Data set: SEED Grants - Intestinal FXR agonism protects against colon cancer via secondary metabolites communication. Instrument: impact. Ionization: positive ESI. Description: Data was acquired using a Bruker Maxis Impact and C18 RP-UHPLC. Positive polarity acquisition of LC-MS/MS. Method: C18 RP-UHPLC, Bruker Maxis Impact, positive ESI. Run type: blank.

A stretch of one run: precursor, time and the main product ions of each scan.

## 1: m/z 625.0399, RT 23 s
622.0288 100
623.0327 38
540.0067 14
477.9895 5
558.0161 5
393.9709 5
541.0099 4
475.9970 3
455.9875 3
415.9706 2
331.9525 2
413.9763 2

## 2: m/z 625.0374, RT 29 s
622.0289 100
623.0315 37
540.0059 13
477.9896 6
558.0173 5
475.9940 4
393.9693 4
541.0107 3
455.9886 2
415.9726 2
413.9782 2

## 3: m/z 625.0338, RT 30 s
622.0285 100
623.0309 32
540.0067 16
477.9882 6
558.0164 5
393.9716 5
455.9856 4
541.0093 4
475.9931 4
413.9753 3
415.9719 2

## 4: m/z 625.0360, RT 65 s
622.0287 100
623.0312 30
540.0072 14
558.0159 5
393.9705 4
475.9928 4
477.9902 4
455.9880 3
541.0123 3
331.9549 2
415.9745 2
413.9774 2

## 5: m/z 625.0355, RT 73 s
622.0288 100
623.0320 33
540.0065 14
477.9919 6
558.0162 5
393.9717 4
541.0103 3
475.9942 3
455.9880 3
331.9540 2
413.9762 2
415.9742 2

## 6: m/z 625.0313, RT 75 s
622.0285 100
623.0319 37
540.0054 15
477.9880 5
558.0157 5
393.9718 5
475.9951 4
541.0092 4
413.9775 3
455.9868 3
415.9722 2
331.9540 2
351.9602 2

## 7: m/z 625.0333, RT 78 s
622.0291 100
623.0329 34
540.0071 13
477.9890 5
558.0189 4
541.0083 4
393.9707 3
455.9879 3
475.9951 3
413.9771 2

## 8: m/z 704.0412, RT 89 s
644.0134 100
645.0187 14
602.0104 9
567.8765 7
420.3419 7
622.0148 6
646.0100 6
581.9807 6
685.9594 6
350.8900 5
633.8871 5

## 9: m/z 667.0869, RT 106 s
622.0321 100
623.0266 12
540.0091 11
477.9787 10
451.1505 7
302.9579 5
531.2227 5
176.0307 5
307.8549 5
477.0417 4
528.9774 4
475.9746 4
625.0374 4
558.0064 4
622.0967 4

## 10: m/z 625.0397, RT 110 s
622.0284 100
623.0317 34
540.0069 15
558.0172 6
477.9889 5
393.9711 5
475.9947 4
455.9871 3
413.9779 3
541.0129 3
415.9696 3
331.9528 2

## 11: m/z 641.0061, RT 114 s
602.0300 100
424.9233 55
496.3221 51
578.0203 47
267.0309 45
399.0984 44
282.9822 44
350.9165 41
290.9247 40
401.7968 40
503.7698 37
452.8972 35

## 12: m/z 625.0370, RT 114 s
622.0292 100
623.0316 32
540.0074 14
477.9895 6
558.0163 4
393.9706 4
475.9941 3
541.0058 3
455.9872 3
413.9744 2
415.9756 2

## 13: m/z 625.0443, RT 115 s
622.0288 100
623.0317 38
540.0076 15
477.9894 7
558.0154 5
541.0091 4
455.9887 4
475.9952 3
393.9742 3
331.9532 3
413.9768 2

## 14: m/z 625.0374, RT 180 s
622.0289 100
623.0327 36
540.0060 14
477.9892 6
558.0178 5
541.0064 4
393.9719 4
455.9852 4
475.9958 3
413.9777 3
415.9722 3
331.9536 2

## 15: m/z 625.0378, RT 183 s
622.0289 100
623.0322 38
540.0062 17
477.9901 6
558.0150 5
541.0085 4
393.9703 3
413.9783 3
475.9967 3
455.9872 3
331.9547 2
415.9728 2

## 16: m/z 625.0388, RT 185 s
622.0288 100
623.0318 37
540.0062 15
477.9903 6
558.0147 6
541.0071 5
393.9703 4
475.9939 3
331.9549 3
455.9858 3
415.9716 3
413.9770 2

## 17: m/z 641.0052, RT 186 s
602.0258 100
490.7742 17
463.9248 16
383.9347 15
438.7911 15
473.9287 14
432.9201 13
540.0298 13
250.9158 13
455.9933 12
175.0299 12
465.0205 12
290.0505 12
371.1316 11
542.2054 11

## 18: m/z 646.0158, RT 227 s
644.0114 100
175.0350 12
474.8883 9
186.9633 8
513.5994 8
602.0281 7
398.9781 7
342.9241 7
444.9003 7
179.1513 7
418.8692 7
421.0071 7
213.9533 7
295.1224 6
500.0403 6
231.0599 6
365.1493 6

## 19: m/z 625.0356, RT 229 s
622.0285 100
623.0323 33
540.0052 14
477.9894 6
558.0153 4
393.9695 4
541.0083 3
455.9876 3
475.9905 3
331.9550 2
413.9754 2

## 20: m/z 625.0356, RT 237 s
622.0284 100
623.0314 31
540.0051 15
477.9903 6
558.0154 5
393.9701 4
541.0109 4
475.9922 3
455.9889 3
413.9765 2
331.9536 2
415.9723 2

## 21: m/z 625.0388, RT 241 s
622.0277 100
623.0319 37
540.0056 15
477.9890 6
558.0155 6
393.9714 4
541.0118 4
455.9872 3
475.9938 3
415.9725 2
413.9767 2
331.9537 2

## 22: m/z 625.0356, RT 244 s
622.0288 100
623.0309 33
540.0066 13
477.9880 6
558.0166 6
475.9964 4
541.0081 4
393.9727 4
455.9872 3
413.9764 3

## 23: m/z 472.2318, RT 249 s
183.1030 100
184.1058 22
182.0960 16
298.9293 4
353.0499 4
357.9765 4
335.9325 4
334.2473 4
294.8615 4
395.9915 3
238.9724 3
266.9066 3
425.2463 3
164.9866 3
196.0079 3
218.9628 3
190.0325 3
369.7651 3

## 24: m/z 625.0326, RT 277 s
622.0291 100
623.0320 32
540.0057 13
477.9912 6
558.0172 4
475.9948 4
541.0080 4
393.9696 3
455.9873 3
415.9707 3

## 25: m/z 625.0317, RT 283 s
622.0290 100
623.0317 35
540.0070 15
477.9897 6
558.0171 6
393.9721 4
541.0106 4
455.9875 4
475.9937 4
413.9748 3
331.9523 2
415.9749 2

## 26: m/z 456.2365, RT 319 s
183.1022 100
182.0948 12
184.1058 12
112.0747 2
167.0765 2
167.0222 2

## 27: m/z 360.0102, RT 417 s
358.3687 100
340.3586 25
341.3562 9
211.9221 8
293.3574 7
107.0858 6
220.8678 6
247.8963 5
164.9605 5
273.9465 5
252.8845 5
291.9573 5
163.8336 5
246.9028 4
298.9582 4
135.9691 4
186.9599 4
294.8750 4

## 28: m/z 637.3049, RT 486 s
581.2436 100
393.0849 48
525.1765 45
337.0231 34
582.2437 28
637.3140 24
147.1184 13
583.2432 12
526.1812 12
295.1112 9
470.1171 8
239.0524 7
411.0970 6
151.0136 6
581.1544 6
469.1151 5
409.0186 4
370.3001 4

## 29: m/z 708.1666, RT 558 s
708.1683 100
223.0632 14
357.0670 12
224.0640 10
287.0050 7
300.0572 6
358.0730 6
361.0280 5
355.0703 5
302.0630 5
283.2602 5
344.9980 5
312.1255 4
320.7715 4
373.0795 4
235.9264 4
172.0355 4
233.9356 4

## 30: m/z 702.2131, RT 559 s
355.0710 100
299.0616 100
225.0436 65
359.0237 56
223.0635 52
285.0099 42
429.0910 42
356.0720 37
357.0667 37
373.0790 27
224.0615 26
303.0255 24
300.0655 20
167.0577 15
360.0240 15
372.1019 14
445.1147 14
267.9981 13

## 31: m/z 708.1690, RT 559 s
708.1688 100
357.0715 30
356.0840 22
300.0680 14
246.8294 13
223.0631 13
482.0558 12
358.0099 12
190.9046 12
158.0764 11
319.1856 11
271.1834 11
340.8354 11
211.0948 10
437.8273 10
312.3045 10
370.1324 10

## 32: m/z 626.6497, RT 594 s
624.0325 100
623.0295 43
541.0178 10
542.0065 9
622.0242 9
457.9979 8
395.9785 8
285.8099 8
625.0575 7
394.9774 6
540.0038 6
560.0153 6
458.9795 6
477.9917 6
289.9815 5
476.0215 5
269.2492 5
151.0861 5

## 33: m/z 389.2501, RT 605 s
389.2496 100
387.2295 24
387.2700 20
184.8873 20
370.3211 9
225.0520 8
175.0807 7
319.1536 7
190.9063 7
252.9337 7
164.9058 6
317.1555 6
182.0865 6
291.9952 5

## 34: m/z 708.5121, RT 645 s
551.3265 100
495.2660 87
607.3878 79
663.4532 60
552.3307 38
608.3950 38
664.4564 36
496.2697 28
439.2024 27
497.2751 7
665.4663 5
440.2170 5
553.3392 4
216.9275 3
495.3375 3
610.3873 3
607.5946 3
706.1705 2

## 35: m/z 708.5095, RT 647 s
607.3901 100
551.3291 95
495.2649 72
663.4549 40
552.3316 39
608.3907 33
664.4586 22
609.3942 18
496.2641 18
439.2080 13
383.1422 10
176.0637 10
496.3502 6
272.0200 5
144.0555 5
198.8609 4
440.2217 4
432.9980 4

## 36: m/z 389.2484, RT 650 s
389.2495 100
387.2722 26
387.2330 15
387.1967 9
118.0876 8
162.0498 8
241.0662 8
329.2014 7
162.9927 7
99.0778 7
235.1192 7
323.1451 7
138.9069 7
161.0198 5

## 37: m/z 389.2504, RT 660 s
389.2495 100
184.8900 12
387.2364 8
126.9558 7
96.0406 7
199.0691 6
193.0080 6
231.1343 5
273.0436 5
331.2014 5
235.1278 5
215.1233 5
387.2779 5
218.0905 5

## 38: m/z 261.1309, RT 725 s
261.1302 100
94.0672 6
183.0951 5
121.0925 5
119.0881 5
226.8908 5
122.0648 4
110.0707 4
221.0867 4
179.1079 4
242.1498 4
132.0398 4
191.0791 4
111.0810 4
231.0920 4
182.0795 4
202.1518 4
214.1024 4

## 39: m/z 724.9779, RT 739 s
701.9606 100
703.9575 44
683.9501 24
711.9556 13
681.9574 11
702.9622 11
582.0167 10
713.9572 9
685.9476 8
704.9605 5
637.9438 5
602.0204 5
712.9562 4
562.0081 4
724.9752 4
663.9448 3
684.9468 2
682.9590 2

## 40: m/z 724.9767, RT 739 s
701.9627 100
703.9600 49
683.9509 22
711.9517 19
702.9662 14
582.0126 10
681.9528 8
685.9481 7
602.0255 7
724.9808 6
713.9546 6
704.9625 5
637.9491 4
684.9550 4
682.9526 4
712.9554 3
663.9426 3
617.9461 2

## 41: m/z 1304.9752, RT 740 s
701.9601 100
703.9588 40
1304.9780 19
683.9525 18
702.9631 15
711.9587 15
685.9508 7
704.9587 6
713.9605 2

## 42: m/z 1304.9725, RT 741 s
701.9614 100
703.9580 33
1304.9733 18
683.9529 14
702.9670 12
711.9535 11
685.9464 7
713.9578 4
704.9567 4
684.9485 3
681.9541 3
